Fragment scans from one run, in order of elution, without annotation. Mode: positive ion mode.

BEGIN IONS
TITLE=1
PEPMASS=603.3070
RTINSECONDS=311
97.0986 6
125.0932 17
153.0882 9
171.1029 8
227.1246 63
228.1288 8
365.1320 17
397.2193 73
398.2209 16
415.2296 100
416.2315 36
417.2321 6
549.2974 8
567.3163 39
568.3203 15
585.3259 50
586.3256 16
587.3278 6
END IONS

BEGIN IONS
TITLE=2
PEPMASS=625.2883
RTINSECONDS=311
125.0954 11
135.0789 4
171.0975 6
211.0881 5
227.1255 11
310.2318 10
311.2383 5
335.2184 8
336.2155 7
337.1019 100
337.1613 7
337.2339 11
338.1070 25
416.2354 8
417.2473 5
569.3202 5
623.2846 5
623.3394 8
END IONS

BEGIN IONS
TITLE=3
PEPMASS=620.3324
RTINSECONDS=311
91.0536 9
107.0823 9
125.0941 21
227.1258 61
310.2366 11
335.2195 10
337.1024 51
397.2196 38
415.2302 100
416.2328 21
417.2334 8
549.3018 8
567.3149 21
568.3160 15
585.3276 46
586.3259 18
587.3376 9
603.3377 7
END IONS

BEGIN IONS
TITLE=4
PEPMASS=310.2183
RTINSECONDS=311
107.0790 17
123.0759 18
137.0958 23
149.0552 19
161.1408 19
165.1224 17
175.0864 22
193.1255 19
201.1083 29
229.0803 17
249.0098 21
265.1313 17
271.0984 17
273.1760 19
277.2127 28
291.1891 22
295.2258 100
306.9394 19
END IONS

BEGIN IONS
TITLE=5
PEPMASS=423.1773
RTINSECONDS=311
109.0632 79
119.0836 63
123.0803 63
131.0737 61
139.1145 71
149.0139 63
177.1258 100
185.1230 61
214.1240 79
227.0951 66
249.1479 61
259.1793 63
307.6922 63
321.1289 66
375.1533 61
406.2580 63
421.2201 71
421.2531 92
END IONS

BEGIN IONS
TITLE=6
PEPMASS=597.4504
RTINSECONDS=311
109.0632 4
129.0512 4
137.1377 4
183.1159 4
192.8742 4
193.0399 4
223.1278 4
261.1322 4
295.0844 5
307.1822 5
310.2330 100
311.2371 24
451.3601 4
476.2114 4
478.5702 4
594.3246 6
595.3140 4
595.3486 6
END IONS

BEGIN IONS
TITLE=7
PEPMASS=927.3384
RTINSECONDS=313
119.0813 30
129.0678 24
154.0743 27
247.9231 23
306.2022 23
321.9358 41
365.2137 47
387.1889 23
448.2174 32
507.2249 24
565.9591 24
567.2487 30
569.2634 24
678.9703 27
687.2916 36
791.9835 22
923.0168 100
924.0139 64
END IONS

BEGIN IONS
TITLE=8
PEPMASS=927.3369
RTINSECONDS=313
183.1153 25
187.1127 21
191.1084 19
193.0966 19
207.1118 15
208.1200 17
233.1304 17
247.1445 21
287.1689 18
305.1860 27
365.2039 15
447.2096 24
567.2599 15
568.2564 16
687.2840 14
786.3702 15
923.0115 100
924.0059 27
END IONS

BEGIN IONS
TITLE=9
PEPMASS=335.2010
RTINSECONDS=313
105.0703 46
106.0352 52
147.0787 35
147.1004 31
149.0559 100
150.0607 87
151.0631 72
151.0962 34
152.0729 34
191.1001 31
195.0283 34
215.0240 31
221.9622 38
255.0594 31
298.2074 31
298.2314 30
301.1121 34
333.1996 32
END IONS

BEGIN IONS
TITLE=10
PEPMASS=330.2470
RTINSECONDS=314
105.0317 30
149.0582 100
150.0627 28
166.1357 8
173.0797 7
195.1373 8
211.1295 14
224.0584 7
249.1856 8
251.2140 9
255.1271 7
275.1992 11
277.2128 13
279.2305 11
295.2281 20
311.2467 7
315.1795 8
323.1498 8
END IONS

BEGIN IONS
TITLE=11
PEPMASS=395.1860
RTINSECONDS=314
101.0575 2
105.0317 17
105.0706 2
107.0410 2
119.0863 2
129.0518 3
177.0889 100
178.0917 11
195.1031 4
201.1096 9
218.1283 2
245.1503 2
273.1661 13
333.1328 2
355.1788 2
377.1945 7
381.1925 2
393.2250 4
END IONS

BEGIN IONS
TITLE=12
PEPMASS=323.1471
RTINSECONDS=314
104.0591 6
105.0665 15
107.0478 16
115.0523 8
119.0466 5
130.0741 7
132.0555 5
133.0642 16
145.0631 8
151.0718 14
155.0589 9
161.0552 8
176.0787 11
185.0933 8
243.1013 7
295.1704 7
321.1071 100
321.2003 41
END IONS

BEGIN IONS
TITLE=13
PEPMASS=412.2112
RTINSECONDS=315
101.0559 2
105.0315 19
106.0356 3
111.0424 3
111.0781 2
123.0435 4
177.0890 100
178.0914 16
195.0988 6
201.1099 11
209.1062 2
217.0432 2
273.1667 15
274.1731 4
377.1933 9
377.2617 3
378.1973 4
395.2072 3
END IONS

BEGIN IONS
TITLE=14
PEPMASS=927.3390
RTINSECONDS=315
117.0650 53
123.0788 33
165.0636 41
181.0992 52
183.1159 44
207.1160 39
229.1009 35
247.1463 29
306.1917 46
365.2057 46
417.1799 30
418.1861 39
567.2601 34
567.9786 28
627.2846 29
681.2465 28
687.3007 29
923.0109 100
END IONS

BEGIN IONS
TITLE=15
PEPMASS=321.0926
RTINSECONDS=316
107.0872 57
121.0594 60
125.0956 53
139.0817 60
165.1249 55
176.0827 100
202.0681 62
207.0184 60
220.1236 55
231.0974 50
247.1310 53
255.1017 57
281.1112 50
300.1916 50
302.1583 67
319.0775 55
319.1440 57
319.1825 70
END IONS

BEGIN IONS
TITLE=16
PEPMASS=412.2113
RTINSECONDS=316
101.0589 7
105.0321 38
123.0406 7
129.0535 6
136.0874 6
177.0886 100
177.1337 7
178.0904 14
179.0893 6
195.0986 9
201.1102 16
211.1553 8
225.1416 7
273.1669 24
319.0243 7
369.2159 7
393.2655 8
409.2467 7
END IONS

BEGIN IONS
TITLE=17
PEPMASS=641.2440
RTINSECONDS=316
119.0835 36
129.0679 100
131.0836 56
135.1127 53
145.1008 36
157.1022 40
163.1154 40
199.1498 95
200.1537 48
207.1358 36
227.1222 36
260.1677 41
269.1836 36
320.1938 51
337.1020 64
425.2758 37
460.6949 37
639.3276 56
END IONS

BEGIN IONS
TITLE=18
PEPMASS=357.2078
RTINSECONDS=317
97.0297 9
105.0318 35
111.0781 8
157.0885 8
163.0727 100
175.0917 8
199.1424 9
207.0843 8
239.0901 9
251.1384 10
251.1668 9
253.0925 9
315.1231 8
317.1578 9
327.1328 10
339.2058 10
355.2463 8
355.2805 15
END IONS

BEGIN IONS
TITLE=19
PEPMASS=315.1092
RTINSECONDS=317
105.0325 25
106.0815 8
124.0815 4
128.9857 4
149.0576 100
150.0611 6
151.0596 7
167.1443 4
177.0915 4
215.0910 4
217.1106 5
222.1193 4
229.1190 4
229.1492 4
255.2268 10
262.1614 4
281.2357 5
313.1588 8
END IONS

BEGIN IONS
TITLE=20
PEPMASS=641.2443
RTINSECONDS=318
115.0524 46
119.0822 57
130.0673 48
143.0848 100
149.0843 45
151.1255 46
157.1006 68
180.9967 45
271.0657 46
335.2193 70
337.1037 95
351.1921 46
365.1377 71
416.2466 48
463.1005 59
475.5609 46
637.3047 46
639.2988 55
END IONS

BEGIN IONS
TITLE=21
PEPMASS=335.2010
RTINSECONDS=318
105.0300 52
106.0371 100
117.1152 57
121.0660 52
121.0966 54
149.0561 72
150.0617 46
172.0976 44
211.1495 48
238.0490 57
259.1185 48
261.1001 44
281.1313 46
291.1292 61
293.0354 44
297.0926 54
303.1199 50
325.1615 44
END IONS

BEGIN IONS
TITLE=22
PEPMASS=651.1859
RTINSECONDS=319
105.0682 5
163.1610 5
207.1099 6
229.0798 5
261.1089 10
271.1605 5
289.1855 6
291.1427 5
298.1660 6
335.2189 9
337.1015 100
338.1050 18
345.1636 5
365.1673 6
375.2187 5
624.2024 5
649.3539 7
649.4117 6
END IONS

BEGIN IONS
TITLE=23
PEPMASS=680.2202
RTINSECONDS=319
122.0963 5
131.0873 6
243.1465 5
263.0763 5
282.2056 6
292.2157 5
321.1620 5
337.1038 55
338.1053 24
339.1031 6
365.1328 100
365.2261 5
366.1367 26
367.1358 10
632.4052 6
645.4613 6
677.3237 6
677.3724 9
END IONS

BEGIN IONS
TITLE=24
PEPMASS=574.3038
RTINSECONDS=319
125.0941 18
163.1077 11
245.1409 12
261.1084 38
337.1009 100
338.1056 35
365.1350 48
366.1358 29
367.2014 11
372.2169 10
383.1915 10
385.2162 24
399.2423 13
488.7577 10
539.3120 13
555.3146 17
557.3241 10
571.3246 11
END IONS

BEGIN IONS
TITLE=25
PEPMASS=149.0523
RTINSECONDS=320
105.0328 100
107.0790 13
119.9768 12
124.0438 12
130.0038 8
130.9645 10
139.0465 14
END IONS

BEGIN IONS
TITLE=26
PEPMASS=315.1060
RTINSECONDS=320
105.0321 28
106.0871 5
141.1243 5
149.0581 100
150.0610 13
161.0575 3
163.0722 5
163.1001 4
165.0892 3
177.0882 8
182.0736 3
195.1355 6
245.2287 4
249.1479 3
263.2367 4
277.2155 5
281.2364 4
313.1581 8
END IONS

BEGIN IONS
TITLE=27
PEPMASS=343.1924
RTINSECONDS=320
105.0320 33
106.0335 7
109.0985 9
123.0869 7
150.0740 5
155.1013 5
163.0733 100
164.0774 30
164.9615 5
164.9845 5
173.0901 5
177.1602 7
265.0161 7
307.1909 6
308.1737 6
311.2142 6
325.1985 7
326.2164 6
END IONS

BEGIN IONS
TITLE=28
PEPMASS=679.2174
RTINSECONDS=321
105.0336 4
149.0591 7
163.1103 4
188.0152 5
220.1223 4
222.0570 4
332.1972 4
335.1097 4
337.1026 59
338.1069 10
339.1068 6
340.0558 6
365.1328 100
366.1349 25
367.1439 7
367.2129 5
469.3422 5
522.7700 5
END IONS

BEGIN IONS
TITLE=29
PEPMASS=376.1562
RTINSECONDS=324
105.0314 21
106.0352 3
125.0444 1
148.8222 1
149.0577 100
150.0618 15
151.0609 2
197.0097 2
250.1499 1
337.1078 1
359.1475 2
END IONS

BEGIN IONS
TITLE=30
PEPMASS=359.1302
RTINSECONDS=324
105.0318 35
106.0360 3
107.0440 2
125.0578 2
149.0582 100
150.0627 13
159.1180 2
162.1189 2
163.0734 27
164.0752 3
166.1253 2
217.0620 2
252.1253 2
257.1156 2
257.1794 2
316.1861 2
343.2649 2
357.1209 3
END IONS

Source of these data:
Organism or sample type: Homo sapiens
Instrument: maXis
Sample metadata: material: skin swab
Study: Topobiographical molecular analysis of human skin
